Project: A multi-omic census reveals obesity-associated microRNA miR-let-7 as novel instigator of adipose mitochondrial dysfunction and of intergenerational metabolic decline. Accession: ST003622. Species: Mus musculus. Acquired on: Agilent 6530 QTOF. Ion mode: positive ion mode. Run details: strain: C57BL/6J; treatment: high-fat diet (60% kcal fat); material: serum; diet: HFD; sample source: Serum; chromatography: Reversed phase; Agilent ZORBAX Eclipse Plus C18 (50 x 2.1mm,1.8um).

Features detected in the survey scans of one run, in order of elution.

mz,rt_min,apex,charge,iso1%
249.122,2.26,7.5e2,-,-
240.121,2.27,1.1e3,-,-
159.064,2.27,1.0e3,-,-
85.029,2.27,1.5e3,-,-
205.052,2.27,8.9e2,-,-
207.985,2.27,8.0e2,-,-
419.314,2.28,9.4e2,-,-
223.990,2.29,1.1e3,-,-
174.959,2.29,8.7e2,-,-
184.984,2.30,7.0e2,-,-
175.048,2.30,1.1e3,-,-
260.150,2.30,1.1e3,-,-
61.037,2.30,7.4e2,-,-
157.084,2.31,1.3e3,-,-
224.126,2.31,1.3e3,-,-
129.057,2.31,9.4e2,-,-
180.992,2.31,7.0e2,-,-
135.101,2.31,2.2e3,-,-
157.082,2.31,1.2e3,-,-
117.089,2.31,1.1e3,-,-
117.055,2.31,8.0e2,-,-
183.987,2.32,9.4e2,-,-
204.126,2.32,7.5e2,-,-
98.984,2.33,1.5e3,-,-
194.120,2.33,8.0e2,-,-
695.342,2.33,9.4e2,-,-
354.212,2.33,7.7e2,-,-
182.081,2.33,7.6e2,-,-
119.086,2.33,7.4e2,-,-
386.127,2.34,1.0e3,-,-
153.062,2.34,9.2e2,-,-
330.166,2.34,8.7e2,-,-
215.138,2.34,8.5e2,-,-
959.967,2.34,7.6e2,-,-
243.134,2.34,3.6e3,-,-
330.163,2.34,7.5e2,-,-
221.091,2.35,4.0e3,-,-
464.081,2.35,2.7e3,1,19
402.094,2.35,7.2e2,-,-
158.963,2.35,2.7e3,-,-
130.048,2.35,1.1e3,-,-
144.101,2.36,1.5e3,-,-
184.060,2.36,1.5e3,-,-
146.078,2.36,8.3e2,-,-
185.041,2.36,7.8e2,-,-
180.991,2.36,7.7e2,-,-
130.525,2.36,7.2e2,-,-
183.984,2.36,7.0e2,-,-
131.930,2.37,1.2e3,-,-
146.073,2.37,7.1e2,-,-
274.127,2.38,2.5e3,-,-
154.970,2.38,1.0e3,-,-
266.026,2.38,7.7e2,-,-
291.072,2.38,1.2e3,-,-
233.060,2.39,3.7e3,-,-
149.019,2.39,3.1e3,-,-
274.124,2.39,2.0e3,-,-
175.015,2.39,1.4e3,-,-
200.001,2.39,1.2e3,-,-
225.052,2.39,7.1e2,-,-
149.017,2.39,2.8e3,-,-
241.022,2.39,1.3e3,-,-
199.998,2.39,1.3e3,-,-
225.000,2.39,1.1e3,-,-
262.013,2.39,8.4e2,-,-
216.047,2.40,2.0e3,-,-
943.992,2.40,1.7e3,-,-
198.091,2.40,7.5e2,-,-
188.050,2.40,2.5e3,-,-
127.039,2.40,1.5e3,-,-
219.034,2.40,7.1e2,-,-
203.053,2.41,2.3e3,-,-
101.078,2.41,1.1e3,-,-
68.994,2.41,9.3e2,-,-
90.008,2.41,6.9e2,-,-
441.298,2.42,8.9e2,-,-
263.073,2.42,8.0e2,-,-
262.165,2.42,7.5e2,-,-
124.086,2.43,1.1e3,-,-
223.988,2.43,1.0e3,-,-
349.108,2.43,7.6e2,-,-
88.510,2.43,7.2e2,-,-
160.075,2.44,1.5e3,-,-
204.123,2.44,7.9e2,-,-
207.987,2.44,1.0e3,-,-
152.024,2.45,7.6e2,-,-
159.968,2.45,8.7e2,-,-
156.044,2.46,1.8e3,-,-
151.037,2.46,1.0e3,-,-
464.084,2.46,6.8e2,-,-
142.961,2.46,9.3e2,-,-
194.118,2.47,1.2e3,-,-
230.100,2.47,1.1e3,-,-
127.042,2.47,9.0e2,-,-
142.055,2.47,6.8e2,-,-
159.004,2.47,1.1e3,-,-
419.315,2.47,1.1e3,-,-
119.089,2.47,8.1e2,-,-
174.955,2.48,9.2e2,-,-
181.988,2.48,8.5e2,-,-
184.986,2.48,8.4e2,-,-
234.949,2.48,7.0e2,-,-
259.126,2.49,2.3e3,-,-
156.970,2.49,7.9e2,-,-
348.174,2.50,1.5e3,-,-
101.078,2.50,8.4e2,-,-
183.988,2.50,7.9e2,-,-
315.999,2.50,2.9e3,-,-
193.931,2.50,7.2e2,-,-
180.991,2.51,8.8e2,-,-
61.038,2.51,8.1e2,-,-
469.104,2.51,1.2e3,-,-
257.969,2.51,8.7e2,-,-
131.070,2.51,8.7e2,-,-
207.987,2.51,8.5e2,-,-
149.986,2.53,7.0e2,-,-
209.040,2.54,1.9e3,-,-
130.966,2.54,7.8e2,-,-
258.095,2.54,4.2e3,-,-
119.071,2.54,3.1e3,-,-
144.064,2.54,2.7e3,-,-
142.963,2.54,1.1e3,-,-
147.068,2.55,3.0e3,-,-
103.039,2.55,2.9e3,-,-
249.029,2.55,1.3e3,-,-
184.987,2.55,8.4e2,-,-
87.044,2.55,1.5e3,-,-
218.994,2.55,1.4e3,-,-
101.078,2.56,8.6e2,-,-
171.992,2.56,7.0e2,-,-
95.025,2.56,1.0e3,-,-
207.983,2.56,8.5e2,-,-
180.990,2.56,8.4e2,-,-
367.150,2.56,7.9e2,-,-
133.090,2.57,1.7e3,-,-
271.093,2.57,1.5e3,-,-
45.034,2.57,1.2e3,-,-
196.154,2.57,1.1e3,-,-
133.086,2.57,2.7e3,-,-
235.047,2.57,2.4e3,-,-
205.017,2.57,8.4e2,-,-
140.964,2.58,1.1e3,-,-
290.155,2.58,8.3e2,-,-
147.073,2.59,1.4e3,-,-
139.965,2.59,1.3e3,-,-
169.047,2.60,2.1e3,-,-
194.119,2.60,1.0e3,-,-
159.968,2.60,7.7e2,-,-
223.993,2.61,1.1e3,-,-
101.074,2.61,9.8e2,-,-
230.101,2.61,9.2e2,-,-
293.075,2.61,1.3e3,-,-
257.968,2.61,7.0e2,-,-
61.038,2.62,8.0e2,-,-
121.138,2.62,3.6e3,1,12
203.052,2.63,1.5e3,-,-
249.141,2.63,9.3e2,-,-
140.068,2.63,4.2e3,1,11
184.986,2.63,8.4e2,-,-
144.060,2.64,1.1e3,-,-
207.987,2.64,9.2e2,-,-
224.129,2.64,7.7e2,-,-
136.050,2.65,1.9e3,-,-
159.002,2.66,1.1e3,-,-
146.072,2.66,8.0e2,-,-
117.053,2.66,7.4e2,-,-
154.968,2.66,1.4e3,-,-
156.043,2.66,1.3e3,-,-
128.069,2.66,7.9e2,-,-
223.988,2.67,1.1e3,-,-
195.993,2.67,7.9e2,-,-
263.074,2.67,7.1e2,-,-
207.986,2.68,9.2e2,-,-
959.963,2.68,6.8e2,-,-
90.009,2.69,1.0e3,-,-
419.316,2.69,9.0e2,-,-
102.091,2.69,7.4e2,-,-
84.081,2.70,3.3e3,-,-
43.055,2.70,2.5e3,-,-
42.035,2.70,2.3e3,-,-
130.967,2.70,8.7e2,-,-
148.078,2.71,8.3e2,-,-
61.064,2.71,1.6e3,-,-
327.190,2.72,1.6e3,-,-
110.012,2.72,1.0e3,-,-
193.097,2.72,9.5e2,-,-
115.058,2.72,8.7e2,-,-
290.161,2.72,3.0e3,1,25
221.092,2.72,1.9e3,-,-
159.068,2.72,1.1e3,-,-
133.060,2.72,1.1e3,-,-
117.056,2.73,1.1e3,-,-
199.083,2.73,9.7e2,-,-
277.028,2.73,8.9e2,-,-
119.088,2.73,7.5e2,-,-
351.178,2.73,9.1e2,-,-
84.960,2.74,1.2e3,-,-
181.991,2.74,9.2e2,-,-
140.965,2.74,9.0e2,-,-
197.998,2.74,8.0e2,-,-
102.087,2.74,7.0e2,-,-
98.984,2.75,1.9e3,-,-
127.038,2.75,9.0e2,-,-
138.965,2.75,7.3e2,-,-
116.068,2.75,6.8e2,-,-
195.994,2.76,1.2e3,-,-
121.139,2.77,3.8e3,-,-
159.006,2.77,9.4e2,-,-
263.076,2.77,7.6e2,-,-
130.968,2.77,7.7e2,-,-
144.064,2.78,7.6e2,-,-
147.074,2.79,8.9e2,-,-
181.986,2.79,6.9e2,-,-
257.968,2.80,7.8e2,-,-
140.961,2.80,7.7e2,-,-
180.991,2.81,1.1e3,-,-
123.056,2.81,6.9e2,-,-
113.963,2.82,7.8e2,-,-
119.087,2.82,7.8e2,-,-
102.088,2.82,7.2e2,-,-
90.508,2.83,1.3e3,-,-
148.095,2.84,7.8e2,-,-
167.013,2.84,1.7e3,-,-
417.120,2.85,6.8e2,-,-
195.994,2.86,1.2e3,-,-
197.995,2.86,7.1e2,-,-
180.987,2.86,9.7e2,-,-
223.990,2.87,1.4e3,-,-
361.136,2.87,7.0e2,-,-
146.077,2.87,1.0e3,-,-
127.042,2.87,8.5e2,-,-
257.969,2.87,8.1e2,-,-
130.966,2.88,9.1e2,-,-
130.044,2.88,8.8e2,-,-
82.023,2.88,7.8e2,-,-
140.963,2.88,7.0e2,-,-
146.073,2.89,8.8e2,-,-
151.097,2.89,7.6e2,-,-
223.105,2.90,1.1e3,-,-
249.119,2.90,9.3e2,-,-
113.964,2.90,9.2e2,-,-
115.040,2.91,2.4e3,-,-
68.994,2.91,8.6e2,-,-
110.010,2.92,1.6e3,-,-
227.998,2.92,1.6e3,-,-
183.988,2.92,1.1e3,-,-
142.053,2.92,7.6e2,-,-
61.038,2.93,9.4e2,-,-
197.996,2.93,9.1e2,-,-
156.043,2.93,1.9e3,-,-
87.044,2.93,1.1e3,-,-
127.039,2.93,9.5e2,-,-
116.069,2.93,7.5e2,-,-
201.073,2.94,1.3e3,-,-
142.961,2.94,1.2e3,-,-
99.044,2.94,1.5e3,-,-
180.990,2.94,9.7e2,-,-
223.989,2.95,1.3e3,-,-
195.995,2.95,1.2e3,-,-
245.150,2.95,9.0e2,-,-
185.040,2.95,7.1e2,-,-
152.026,2.95,7.0e2,-,-
182.082,2.95,7.7e2,-,-
154.969,2.96,1.4e3,-,-
139.965,2.96,1.3e3,-,-
186.075,2.96,1.1e3,-,-
130.008,2.97,3.3e3,-,-
140.960,2.97,7.0e2,-,-
110.009,2.97,1.4e3,-,-
183.992,2.97,8.3e2,-,-
128.070,2.97,7.8e2,-,-
138.965,2.97,7.3e2,-,-
203.053,2.98,1.6e3,-,-
116.976,2.98,1.4e3,-,-
207.984,2.98,1.2e3,-,-
418.192,2.98,1.0e3,-,-
361.137,2.98,7.8e2,-,-
257.969,2.99,8.4e2,-,-
146.071,2.99,1.0e3,-,-
223.993,2.99,9.7e2,-,-
181.987,2.99,9.6e2,-,-
130.967,3.00,9.1e2,-,-
99.047,3.00,7.2e2,-,-
81.521,3.00,3.9e3,-,-
217.154,3.00,1.4e3,-,-
194.117,3.01,1.0e3,-,-
340.159,3.02,1.7e3,-,-
184.987,3.02,8.8e2,-,-
279.135,3.02,1.7e3,-,-
195.993,3.02,1.4e3,-,-
156.048,3.02,1.4e3,-,-
136.050,3.03,2.3e3,-,-
234.955,3.03,7.9e2,-,-
61.008,3.03,2.7e3,-,-
228.046,3.04,8.2e2,-,-
212.001,3.05,1.1e3,-,-
140.964,3.05,8.1e2,-,-
253.027,3.06,1.3e3,-,-
161.018,3.06,1.1e3,-,-
113.962,3.06,8.3e2,-,-
147.074,3.06,8.0e2,-,-
419.316,3.06,8.2e2,-,-
143.959,3.08,6.9e2,-,-
156.046,3.08,1.3e3,-,-
181.986,3.09,6.9e2,-,-
97.969,3.10,3.5e3,-,-
140.963,3.10,7.5e2,-,-
110.011,3.10,1.2e3,-,-
257.967,3.10,8.6e2,-,-
179.990,3.11,3.1e3,-,-
173.079,3.11,1.1e3,-,-
146.071,3.11,1.0e3,-,-
183.986,3.11,1.0e3,-,-
144.056,3.11,6.8e2,-,-
109.076,3.13,1.0e3,-,-
178.124,3.13,1.0e3,-,-
186.078,3.13,9.8e2,-,-
181.988,3.14,8.0e2,-,-
139.963,3.15,1.4e3,-,-
156.042,3.15,1.8e3,-,-
323.072,3.15,1.2e3,-,-
184.984,3.15,8.1e2,-,-
86.095,3.16,8.4e2,-,-
234.951,3.16,7.8e2,-,-
145.050,3.16,2.0e3,-,-
152.024,3.18,8.0e2,-,-
340.154,3.18,9.3e2,-,-
159.968,3.19,9.6e2,-,-
145.048,3.19,2.0e3,-,-
200.998,3.19,6.9e2,-,-
943.991,3.20,1.7e3,-,-
207.985,3.20,1.3e3,-,-
959.966,3.20,1.1e3,-,-
181.990,3.20,9.3e2,-,-
257.968,3.20,9.2e2,-,-
123.062,3.20,9.1e2,-,-
263.076,3.20,9.0e2,-,-
176.127,3.21,1.8e3,-,-
197.994,3.21,7.3e2,-,-
142.961,3.22,1.4e3,-,-
234.028,3.22,1.0e3,-,-
122.964,3.22,1.6e3,-,-
149.983,3.22,8.3e2,-,-
184.983,3.23,7.6e2,-,-
110.012,3.24,1.3e3,-,-
90.508,3.24,1.0e3,-,-
151.036,3.24,1.3e3,-,-
42.035,3.24,1.1e3,-,-
146.074,3.24,1.0e3,-,-
149.988,3.24,1.0e3,-,-
88.511,3.24,8.1e2,-,-
130.969,3.24,7.5e2,-,-
83.060,3.24,7.3e2,-,-
197.997,3.25,8.1e2,-,-
193.927,3.26,7.6e2,-,-
180.991,3.27,1.1e3,-,-
203.053,3.27,1.1e3,-,-
181.988,3.27,9.1e2,-,-
294.014,3.27,7.7e2,-,-
224.126,3.27,1.4e3,-,-
183.988,3.28,1.1e3,-,-
156.971,3.29,8.6e2,-,-
96.962,3.29,8.1e2,-,-
328.089,3.29,1.0e3,-,-
160.075,3.29,7.1e2,-,-
177.102,3.29,6.9e2,-,-
655.170,3.30,3.4e3,1,34
328.086,3.30,8.3e2,-,-
269.110,3.30,7.2e2,-,-
143.961,3.30,7.0e2,-,-
224.128,3.31,1.5e3,-,-
69.035,3.31,7.0e2,-,-
144.064,3.31,2.4e3,-,-
110.010,3.31,1.3e3,-,-
130.045,3.31,1.1e3,-,-
83.061,3.31,8.1e2,-,-
158.962,3.32,3.7e3,-,-
159.000,3.32,1.2e3,-,-
90.008,3.32,9.5e2,-,-
263.080,3.32,6.8e2,-,-
140.962,3.32,7.7e2,-,-
257.968,3.33,8.4e2,-,-
173.076,3.34,9.6e2,-,-
194.118,3.34,1.4e3,-,-
213.083,3.34,9.1e2,-,-
163.060,3.34,8.0e2,-,-
203.053,3.35,1.3e3,-,-
245.150,3.35,1.8e3,-,-
131.930,3.35,8.5e2,-,-
113.964,3.35,7.9e2,-,-
142.055,3.35,7.2e2,-,-
336.071,3.36,2.2e3,-,-
210.099,3.36,1.3e3,-,-
298.114,3.36,1.3e3,-,-
61.039,3.36,8.8e2,-,-
100.157,3.36,7.8e2,-,-
136.050,3.37,2.6e3,-,-
371.193,3.37,1.7e3,2,58
192.067,3.37,1.4e3,-,-
186.077,3.37,9.6e2,-,-
